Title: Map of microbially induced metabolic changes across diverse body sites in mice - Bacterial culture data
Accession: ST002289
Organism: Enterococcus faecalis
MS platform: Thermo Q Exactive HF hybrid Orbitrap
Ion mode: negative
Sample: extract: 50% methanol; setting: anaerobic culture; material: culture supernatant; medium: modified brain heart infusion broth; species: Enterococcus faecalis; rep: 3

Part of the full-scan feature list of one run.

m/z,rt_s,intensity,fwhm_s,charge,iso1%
173.962,95,1.9e5,12,-,-
144.923,96,5.2e6,24,1,0
145.923,96,5.9e5,24,1,9
142.928,96,2.7e5,24,-,-
61.988,96,1.1e5,8,-,-
172.097,97,8.8e5,9,1,8
147.066,97,7.0e5,8,1,5
131.034,97,3.4e5,10,1,3
169.991,98,1.6e6,5,1,6
126.001,98,1.3e6,5,1,5
102.931,98,3.8e5,22,1,2
231.930,98,3.1e5,20,1,4
132.867,98,2.2e5,17,-,-
184.097,98,1.4e5,7,1,7
134.864,98,1.3e5,13,-,-
158.081,100,7.0e5,8,1,6
128.017,100,4.2e6,5,1,5
172.007,100,1.1e6,5,1,6
84.009,100,5.2e5,12,1,2
135.970,100,2.9e5,38,-,-
101.006,100,2.2e5,5,1,3
184.061,100,1.2e5,13,1,8
241.118,102,1.4e5,13,1,12
271.931,102,1.2e5,5,1,7
116.035,103,1.1e5,11,-,-
73.029,107,8.4e5,14,1,2
99.008,107,3.5e5,14,-,-
117.019,108,1.7e7,14,1,4
216.943,108,4.7e5,12,1,4
134.894,108,4.1e5,18,-,-
136.891,108,1.2e5,17,-,-
257.027,110,2.3e5,10,1,8
230.995,114,1.1e5,9,1,6
131.071,116,7.5e6,14,1,0
117.055,116,8.4e5,12,1,5
132.074,116,4.7e5,14,1,2
99.925,116,2.9e5,16,-,-
286.013,116,2.0e5,5,1,8
103.040,116,2.0e5,13,-,-
85.065,116,1.1e5,11,1,3
165.055,118,5.0e5,15,-,-
89.008,118,1.8e5,2,1,4
89.008,118,1.9e5,3,1,4
89.008,119,1.7e5,3,1,4
89.009,120,2.2e5,2,1,3
84.009,120,2.8e5,11,-,-
89.040,120,2.7e5,2,1,4
178.050,120,1.9e5,8,1,19
89.040,122,1.9e5,4,1,5
89.008,122,2.9e5,4,1,4
89.040,123,2.6e5,6,-,-
90.027,123,1.3e6,22,1,1
89.040,125,2.7e5,3,-,-
98.939,125,2.1e5,6,-,-
89.040,127,2.2e5,4,-,-
116.920,127,1.3e5,4,-,-
189.949,127,1.3e5,44,-,-
89.040,128,2.7e5,4,-,-
89.008,129,3.0e5,4,-,-
188.949,129,1.2e6,53,-,-
89.039,129,2.3e5,3,-,-
119.034,130,2.8e6,13,1,4
99.925,130,2.2e5,10,1,7
89.009,130,2.1e5,3,-,-
89.008,131,2.6e5,3,-,-
89.040,132,2.8e5,2,-,-
59.013,132,1.1e5,8,-,-
89.009,132,1.9e5,3,1,5
116.920,132,1.3e5,5,-,-
89.008,133,2.7e5,2,1,4
99.925,134,2.1e5,31,-,-
144.959,134,1.6e5,47,-,-
89.009,134,2.1e5,4,1,4
98.939,134,1.9e5,9,-,-
89.040,136,2.7e5,4,-,-
116.920,136,1.4e5,8,-,-
89.008,137,2.6e5,4,1,3
89.040,138,2.3e5,3,1,4
89.009,138,1.9e5,3,1,5
89.008,140,2.5e5,6,-,-
89.040,140,2.4e5,4,1,4
225.087,141,1.8e6,15,1,11
90.027,141,1.2e6,10,1,1
241.118,141,8.2e5,20,1,11
89.040,143,2.5e5,6,-,-
89.040,145,1.4e5,2,-,-
89.008,145,2.7e5,6,-,-
89.039,146,2.4e5,5,-,-
89.008,146,1.7e5,4,-,-
98.939,147,1.6e5,45,-,-
90.027,148,1.1e6,3,-,-
89.009,148,2.2e5,4,1,4
89.008,149,2.6e5,4,1,3
116.920,149,1.4e5,9,-,-
89.008,151,2.3e5,3,1,9
90.027,151,1.1e6,38,-,-
89.040,152,2.6e5,6,-,-
89.008,153,2.4e5,5,-,-
89.040,153,1.8e5,3,-,-
116.920,154,1.4e5,10,-,-
